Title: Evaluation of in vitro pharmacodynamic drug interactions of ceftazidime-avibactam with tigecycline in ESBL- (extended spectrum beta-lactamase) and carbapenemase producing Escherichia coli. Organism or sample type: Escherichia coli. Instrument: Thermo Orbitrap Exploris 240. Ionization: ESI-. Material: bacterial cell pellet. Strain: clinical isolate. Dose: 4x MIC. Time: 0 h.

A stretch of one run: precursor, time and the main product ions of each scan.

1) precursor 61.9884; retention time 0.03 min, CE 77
mz: [45.994, 61.989]
intensity: [754, 10000]

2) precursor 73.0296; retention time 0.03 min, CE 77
mz: [73.030]
intensity: [10000]

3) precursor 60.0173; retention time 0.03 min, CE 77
mz: [59.985, 60.017]
intensity: [331, 10000]

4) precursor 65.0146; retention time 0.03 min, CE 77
mz: [64.007, 65.015]
intensity: [330, 10000]

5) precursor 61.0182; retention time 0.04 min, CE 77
mz: [60.993, 61.018]
intensity: [104, 10000]

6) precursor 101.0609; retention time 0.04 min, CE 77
mz: [71.089, 101.061]
intensity: [398, 10000]

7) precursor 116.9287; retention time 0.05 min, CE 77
mz: [54.019, 90.004, 90.010, 99.926, 116.929]
intensity: [132, 154, 765, 2603, 10000]

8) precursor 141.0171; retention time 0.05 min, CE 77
mz: [41.999, 59.014, 113.071, 114.958]
intensity: [318, 10000, 217, 229]

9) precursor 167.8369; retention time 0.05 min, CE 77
mz: [42.499, 69.612, 115.512, 129.116, 132.868, 167.836]
intensity: [534, 554, 666, 598, 10000, 1194]

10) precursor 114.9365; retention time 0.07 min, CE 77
mz: [41.999, 73.041, 80.054, 89.901, 97.931, 114.936]
intensity: [907, 2379, 699, 842, 862, 10000]

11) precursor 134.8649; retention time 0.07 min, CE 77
mz: [65.014, 74.022, 92.026, 99.926, 134.866]
intensity: [353, 292, 331, 596, 10000]

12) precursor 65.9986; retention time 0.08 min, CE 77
mz: [40.939, 42.304, 49.770, 65.999]
intensity: [487, 432, 428, 10000]

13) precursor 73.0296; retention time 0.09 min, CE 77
mz: [73.030]
intensity: [10000]

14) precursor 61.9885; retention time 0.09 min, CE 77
mz: [45.994, 61.989]
intensity: [926, 10000]

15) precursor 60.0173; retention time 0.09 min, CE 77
mz: [59.985, 60.017]
intensity: [288, 10000]

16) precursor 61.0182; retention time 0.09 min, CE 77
mz: [40.049, 61.018]
intensity: [57, 10000]

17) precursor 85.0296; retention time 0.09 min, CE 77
mz: [56.033, 85.030]
intensity: [2224, 10000]

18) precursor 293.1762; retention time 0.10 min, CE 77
mz: [71.014, 96.961, 116.038, 192.116, 193.160, 218.094, 220.124, 220.147, 221.132, 221.155, 236.075, 236.106, 246.816, 274.881, 293.178]
intensity: [515, 449, 126, 708, 299, 233, 110, 4585, 142, 10000, 231, 5923, 131, 611, 508]

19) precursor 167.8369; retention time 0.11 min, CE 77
mz: [95.111, 112.977, 132.868, 167.838]
intensity: [522, 612, 10000, 1188]

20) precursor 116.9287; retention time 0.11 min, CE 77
mz: [77.882, 90.010, 99.926, 116.929]
intensity: [131, 688, 3049, 10000]

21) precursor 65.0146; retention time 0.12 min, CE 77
mz: [64.007, 65.015]
intensity: [381, 10000]

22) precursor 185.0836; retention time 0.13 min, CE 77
mz: [47.069, 67.971, 80.955, 93.058, 137.905, 185.086]
intensity: [7371, 8039, 10000, 8201, 8306, 8993]

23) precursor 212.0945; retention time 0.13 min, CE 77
mz: [67.884, 159.692, 181.924, 206.676]
intensity: [10000, 7642, 8247, 9766]

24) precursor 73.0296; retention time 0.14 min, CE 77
mz: [73.030]
intensity: [10000]

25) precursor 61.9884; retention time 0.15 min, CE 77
mz: [45.994, 61.989]
intensity: [724, 10000]

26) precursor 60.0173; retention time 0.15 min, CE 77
mz: [59.985, 60.017]
intensity: [180, 10000]

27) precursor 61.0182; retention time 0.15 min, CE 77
mz: [60.993, 61.018]
intensity: [115, 10000]

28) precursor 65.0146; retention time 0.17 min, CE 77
mz: [64.007, 65.015]
intensity: [280, 10000]

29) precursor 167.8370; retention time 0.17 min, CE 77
mz: [47.314, 69.244, 111.451, 132.868, 163.289, 167.837]
intensity: [383, 372, 372, 10000, 376, 1016]

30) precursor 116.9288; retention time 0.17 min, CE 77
mz: [49.060, 90.010, 99.926, 113.060, 116.929]
intensity: [155, 517, 3093, 138, 10000]

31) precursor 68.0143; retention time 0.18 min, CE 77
mz: [50.004, 68.014]
intensity: [5679, 10000]

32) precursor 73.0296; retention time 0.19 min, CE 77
mz: [73.030]
intensity: [10000]

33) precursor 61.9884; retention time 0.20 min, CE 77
mz: [45.994, 61.988]
intensity: [602, 10000]

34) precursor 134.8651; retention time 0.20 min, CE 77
mz: [48.099, 52.530, 78.178, 99.926, 134.866]
intensity: [242, 256, 249, 486, 10000]

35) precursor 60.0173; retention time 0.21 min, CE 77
mz: [59.985, 60.017]
intensity: [190, 10000]

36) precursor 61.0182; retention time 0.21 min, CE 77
mz: [60.993, 61.018]
intensity: [100, 10000]

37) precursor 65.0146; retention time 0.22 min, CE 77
mz: [64.007, 65.015]
intensity: [313, 10000]

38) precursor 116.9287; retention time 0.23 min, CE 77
mz: [57.063, 90.010, 90.018, 99.926, 116.929]
intensity: [168, 729, 158, 4138, 10000]

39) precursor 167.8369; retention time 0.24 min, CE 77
mz: [40.191, 43.557, 68.959, 70.286, 85.191, 109.481, 118.516, 132.868, 167.837]
intensity: [555, 507, 507, 504, 576, 544, 504, 10000, 1107]

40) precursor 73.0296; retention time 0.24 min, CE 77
mz: [73.030]
intensity: [10000]
